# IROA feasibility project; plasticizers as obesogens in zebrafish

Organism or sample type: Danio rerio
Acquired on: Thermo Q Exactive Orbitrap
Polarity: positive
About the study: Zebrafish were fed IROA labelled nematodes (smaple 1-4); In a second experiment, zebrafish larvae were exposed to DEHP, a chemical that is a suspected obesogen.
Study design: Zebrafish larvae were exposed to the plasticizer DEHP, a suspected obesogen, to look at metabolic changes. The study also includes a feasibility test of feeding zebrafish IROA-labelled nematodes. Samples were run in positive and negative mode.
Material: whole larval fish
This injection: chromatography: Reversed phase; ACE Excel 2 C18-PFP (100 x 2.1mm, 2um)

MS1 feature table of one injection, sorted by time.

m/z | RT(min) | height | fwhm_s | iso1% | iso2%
305.123 | 8.69 | 3.8e4 | 3 | - | -
82.022 | 8.69 | 1.7e5 | 5 | - | -
102.061 | 8.69 | 8.2e4 | 9 | - | -
90.549 | 8.70 | 9.3e4 | 5 | - | -
271.152 | 8.70 | 7.7e4 | 3 | - | -
299.089 | 8.70 | 7.2e4 | 2 | - | -
125.059 | 8.70 | 3.9e4 | 3 | - | -
283.115 | 8.70 | 2.4e5 | 3 | 13 | -
83.517 | 8.70 | 6.9e4 | 10 | - | -
278.159 | 8.71 | 1.1e5 | 2 | - | -
115.075 | 8.71 | 1.0e5 | 5 | - | -
297.129 | 8.71 | 5.1e4 | 5 | - | -
255.943 | 8.71 | 4.2e4 | 87 | - | -
295.151 | 8.71 | 3.8e4 | 3 | - | -
212.140 | 8.71 | 1.1e5 | 2 | - | -
153.050 | 8.71 | 4.3e4 | 2 | - | -
363.237 | 8.72 | 1.8e5 | 3 | 21 | -
201.096 | 8.72 | 5.6e4 | 3 | - | -
221.609 | 8.72 | 4.7e4 | 3 | 31 | -
164.558 | 8.72 | 3.9e4 | 2 | - | -
181.099 | 8.73 | 1.0e5 | 2 | 35 | -
361.190 | 8.73 | 4.3e4 | 2 | 29 | -
249.109 | 8.73 | 4.3e4 | 2 | - | -
241.105 | 8.73 | 1.4e5 | 2 | 13 | -
113.059 | 8.73 | 7.9e4 | 5 | - | -
236.149 | 8.73 | 4.2e4 | 2 | - | -
219.122 | 8.73 | 5.9e4 | 2 | - | -
89.507 | 8.74 | 1.9e5 | 1 | - | -
285.130 | 8.74 | 1.0e5 | 4 | - | -
311.146 | 8.74 | 6.9e4 | 6 | - | -
245.137 | 8.74 | 5.3e4 | 2 | - | -
169.086 | 8.74 | 1.5e5 | 4 | - | -
83.037 | 8.74 | 6.4e4 | 17 | - | -
109.065 | 8.75 | 4.9e4 | 3 | - | -
89.507 | 8.76 | 1.7e5 | 1 | - | -
155.070 | 8.76 | 6.9e4 | 8 | - | -
97.991 | 8.76 | 1.5e5 | 226 | - | -
90.507 | 8.76 | 6.1e4 | 5 | - | -
123.040 | 8.76 | 5.6e4 | 139 | - | -
147.044 | 8.76 | 4.7e4 | 7 | - | -
99.014 | 8.77 | 8.4e4 | 7 | - | -
94.521 | 8.77 | 5.0e4 | 111 | - | -
82.022 | 8.77 | 1.8e5 | 7 | - | -
193.083 | 8.77 | 9.0e4 | 3 | - | -
341.157 | 8.77 | 6.7e4 | 2 | - | -
125.096 | 8.77 | 5.8e4 | 4 | - | -
291.120 | 8.77 | 5.5e4 | 3 | - | -
142.070 | 8.78 | 2.1e5 | 4 | - | -
208.096 | 8.78 | 1.8e5 | 2 | 12 | -
171.101 | 8.78 | 1.7e5 | 3 | 13 | -
111.080 | 8.78 | 1.2e5 | 3 | 10 | -
188.128 | 8.78 | 7.9e4 | 3 | - | -
153.091 | 8.78 | 7.5e4 | 5 | - | -
255.121 | 8.78 | 4.9e4 | 5 | - | -
194.175 | 8.78 | 2.2e5 | 3 | 10 | -
121.556 | 8.78 | 1.4e5 | 3 | - | -
110.522 | 8.78 | 1.4e5 | 185 | - | -
142.123 | 8.78 | 7.7e4 | 4 | - | -
119.054 | 8.78 | 4.5e4 | 3 | - | -
145.122 | 8.78 | 4.0e4 | 3 | - | -
89.060 | 8.78 | 3.2e5 | 3 | 5 | -
130.562 | 8.78 | 2.6e5 | 3 | - | -
101.096 | 8.78 | 7.9e4 | 3 | - | -
201.088 | 8.78 | 7.7e4 | 3 | - | -
247.085 | 8.79 | 5.5e4 | 3 | - | -
130.086 | 8.79 | 5.3e4 | 4 | - | -
108.073 | 8.80 | 5.1e4 | 3 | - | -
73.532 | 8.80 | 7.7e4 | 20 | - | -
90.507 | 8.80 | 6.2e4 | 3 | - | -
277.104 | 8.80 | 5.6e4 | 3 | - | -
325.161 | 8.80 | 4.2e4 | 5 | - | -
217.133 | 8.81 | 7.5e4 | 3 | 15 | -
186.019 | 8.81 | 7.1e4 | 89 | - | -
341.193 | 8.82 | 4.6e4 | 2 | - | -
102.006 | 8.83 | 8.0e4 | 10 | - | -
83.517 | 8.83 | 6.4e4 | 3 | - | -
345.130 | 8.83 | 5.9e4 | 2 | - | -
141.091 | 8.84 | 1.1e5 | 41 | - | -
324.200 | 8.84 | 8.3e4 | 2 | 14 | -
183.101 | 8.84 | 6.6e4 | 3 | 15 | -
313.162 | 8.84 | 1.6e5 | 3 | 17 | -
212.101 | 8.84 | 8.1e4 | 2 | - | -
285.130 | 8.86 | 1.4e5 | 2 | 16 | -
197.115 | 8.86 | 6.7e4 | 6 | - | -
175.133 | 8.86 | 4.1e4 | 4 | - | -
251.125 | 8.87 | 1.2e5 | 4 | 13 | -
90.503 | 8.87 | 8.9e4 | 10 | - | -
211.133 | 8.87 | 7.4e4 | 3 | 16 | -
246.169 | 8.87 | 3.9e4 | 4 | - | -
193.083 | 8.88 | 5.8e4 | 3 | - | -
202.144 | 8.88 | 5.0e4 | 2 | - | -
99.014 | 8.88 | 8.1e4 | 14 | - | -
188.128 | 8.88 | 4.8e4 | 3 | - | -
245.137 | 8.89 | 1.3e5 | 2 | 15 | -
171.565 | 8.89 | 4.2e4 | 2 | - | -
295.114 | 8.89 | 4.0e4 | 2 | - | -
90.549 | 8.90 | 9.2e4 | 8 | - | -
345.152 | 8.91 | 7.0e4 | 3 | 20 | -
102.062 | 8.91 | 7.1e4 | 5 | - | -
297.130 | 8.91 | 4.2e4 | 3 | - | -
179.063 | 8.92 | 1.0e5 | 3 | - | -
182.190 | 8.92 | 7.1e4 | 3 | 14 | -
341.157 | 8.92 | 1.4e5 | 3 | - | -
269.135 | 8.92 | 6.5e4 | 3 | - | -
336.201 | 8.92 | 3.9e4 | 3 | - | -
234.133 | 8.93 | 1.2e5 | 3 | 15 | -
266.160 | 8.93 | 6.5e4 | 2 | - | -
83.037 | 8.93 | 5.5e4 | 8 | - | -
287.088 | 8.93 | 5.1e4 | 3 | - | -
293.135 | 8.93 | 4.8e4 | 8 | - | -
262.165 | 8.93 | 3.8e4 | 3 | - | -
294.190 | 8.94 | 4.6e4 | 2 | - | -
363.237 | 8.94 | 4.3e4 | 3 | - | -
83.517 | 8.94 | 6.7e4 | 8 | - | -
167.085 | 8.94 | 4.7e4 | 2 | - | -
253.177 | 8.95 | 1.2e5 | 2 | 12 | -
177.164 | 8.95 | 5.3e4 | 2 | - | -
195.174 | 8.95 | 5.1e4 | 2 | - | -
82.019 | 8.95 | 3.9e4 | 17 | - | -
213.185 | 8.95 | 3.8e4 | 2 | - | -
280.174 | 8.95 | 7.4e4 | 3 | - | -
90.507 | 8.95 | 6.4e4 | 6 | - | -
263.148 | 8.95 | 5.5e4 | 2 | - | -
227.128 | 8.95 | 4.4e4 | 3 | - | -
97.534 | 8.96 | 5.4e4 | 89 | - | -
309.226 | 8.96 | 1.7e5 | 4 | 14 | -
331.208 | 8.96 | 1.2e5 | 4 | 19 | -
365.119 | 8.96 | 8.8e4 | 2 | 19 | -
326.253 | 8.96 | 4.3e4 | 5 | 12 | -
343.172 | 8.97 | 5.5e4 | 5 | - | -
162.008 | 8.97 | 4.8e4 | 88 | - | -
285.130 | 8.97 | 2.0e5 | 3 | 13 | -
265.104 | 8.98 | 4.7e4 | 5 | - | -
153.054 | 8.98 | 1.8e5 | 9 | 11 | -
89.507 | 8.98 | 1.8e5 | 4 | - | -
129.127 | 8.99 | 1.1e5 | 7 | 14 | -
90.503 | 9.00 | 8.7e4 | 8 | - | -
111.117 | 9.00 | 3.8e4 | 7 | - | -
83.517 | 9.01 | 7.1e4 | 2 | - | -
73.532 | 9.01 | 5.8e4 | 2 | - | -
327.177 | 9.01 | 4.0e4 | 5 | - | -
363.236 | 9.02 | 6.4e4 | 4 | 19 | -
225.111 | 9.02 | 4.8e4 | 3 | - | -
210.112 | 9.02 | 8.7e4 | 2 | 20 | -
83.517 | 9.03 | 6.7e4 | 1 | - | -
229.141 | 9.04 | 1.6e5 | 3 | 11 | -
224.185 | 9.04 | 1.3e5 | 2 | 12 | -
83.037 | 9.04 | 5.0e4 | 1 | - | -
252.216 | 9.04 | 3.9e4 | 2 | - | -
82.022 | 9.04 | 1.9e5 | 21 | - | -
70.514 | 9.04 | 4.4e4 | 19 | - | -
102.007 | 9.05 | 8.2e4 | 7 | - | -
99.014 | 9.06 | 8.7e4 | 4 | - | -
83.037 | 9.06 | 6.0e4 | 5 | - | -
380.264 | 9.06 | 5.6e4 | 2 | 20 | -
89.507 | 9.06 | 1.9e5 | 5 | - | -
345.227 | 9.06 | 9.0e4 | 4 | 20 | -
83.536 | 9.06 | 7.8e4 | 58 | - | -
221.609 | 9.06 | 7.8e4 | 5 | - | -
218.138 | 9.08 | 1.0e5 | 3 | - | -
201.112 | 9.08 | 7.2e4 | 5 | - | -
177.127 | 9.08 | 6.2e4 | 3 | 9 | -
223.093 | 9.08 | 4.8e4 | 3 | - | -
343.172 | 9.09 | 5.6e4 | 3 | 20 | -
183.101 | 9.10 | 1.3e5 | 3 | 13 | -
239.088 | 9.10 | 3.9e4 | 3 | - | -
90.504 | 9.11 | 9.0e4 | 5 | - | -
399.199 | 9.11 | 6.0e4 | 3 | 20 | -
363.236 | 9.11 | 4.5e4 | 2 | 12 | -
277.104 | 9.14 | 8.8e4 | 8 | 16 | -
272.148 | 9.14 | 5.4e4 | 4 | - | -
255.121 | 9.14 | 4.8e4 | 9 | - | -
248.111 | 9.14 | 8.3e4 | 3 | 19 | -
177.060 | 9.14 | 4.2e4 | 2 | - | -
202.122 | 9.15 | 1.9e5 | 4 | 17 | 6
236.110 | 9.15 | 8.6e4 | 2 | - | -
244.128 | 9.15 | 2.0e5 | 2 | - | -
256.129 | 9.15 | 1.7e5 | 3 | - | -
113.059 | 9.15 | 7.2e4 | 3 | - | -
162.054 | 9.15 | 5.1e4 | 2 | - | -
197.120 | 9.16 | 5.4e4 | 2 | - | -
90.506 | 9.17 | 6.3e4 | 3 | - | -
89.507 | 9.18 | 2.0e5 | 4 | - | -
123.049 | 9.18 | 1.5e5 | 2 | - | -
109.022 | 9.18 | 1.1e5 | 140 | - | -
269.135 | 9.18 | 8.2e4 | 10 | 16 | -
83.517 | 9.18 | 7.5e4 | 9 | - | -
124.544 | 9.18 | 4.6e4 | 1 | - | -
387.198 | 9.18 | 1.0e5 | 3 | 23 | -
73.532 | 9.18 | 6.9e4 | 19 | - | -
291.120 | 9.18 | 6.0e4 | 2 | - | -
345.151 | 9.18 | 6.3e4 | 4 | - | -
337.161 | 9.18 | 4.0e4 | 3 | - | -
167.107 | 9.18 | 3.8e4 | 5 | - | -
177.127 | 9.19 | 1.7e5 | 3 | 13 | -
199.130 | 9.21 | 8.1e4 | 3 | - | -
177.148 | 9.21 | 7.2e4 | 3 | - | -
249.109 | 9.21 | 4.4e4 | 3 | - | -
227.128 | 9.21 | 6.7e4 | 4 | - | -
83.517 | 9.22 | 7.2e4 | 2 | - | -
